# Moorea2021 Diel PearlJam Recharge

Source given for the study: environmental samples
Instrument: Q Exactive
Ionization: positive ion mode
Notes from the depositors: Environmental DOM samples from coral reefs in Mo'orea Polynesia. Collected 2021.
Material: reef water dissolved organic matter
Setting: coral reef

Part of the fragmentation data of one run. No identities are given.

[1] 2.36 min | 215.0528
{m/z:215.0529; relInt:100.0 / m/z:183.1500; relInt:3.8 / m/z:198.1495; relInt:3.4 / m/z:86.0967; relInt:3.4 / m/z:98.0964; relInt:2.8 / m/z:107.0857; relInt:2.7 / m/z:170.1546; relInt:2.7 / m/z:170.0968; relInt:2.5 / m/z:151.0763; relInt:2.5 / m/z:187.1082; relInt:2.4 / m/z:137.0960; relInt:2.4 / m/z:179.0709; relInt:2.3 / m/z:168.0349; relInt:2.2 / m/z:197.1659; relInt:2.0 / m/z:197.0972; relInt:1.9 / m/z:87.1000; relInt:1.8 / m/z:123.0802; relInt:1.8 / m/z:176.9380; relInt:1.7 / m/z:109.0646; relInt:1.7 / m/z:165.8967; relInt:1.7 / m/z:98.0599; relInt:1.6 / m/z:95.0496; relInt:1.5 / m/z:200.0617; relInt:1.5 / m/z:84.9602; relInt:1.5 / m/z:95.0859; relInt:1.4 / m/z:83.0493; relInt:1.4 / m/z:82.9606; relInt:1.2}

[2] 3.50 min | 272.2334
{m/z:227.1757; relInt:100.0 / m/z:100.1122; relInt:46.0 / m/z:209.1651; relInt:25.5}
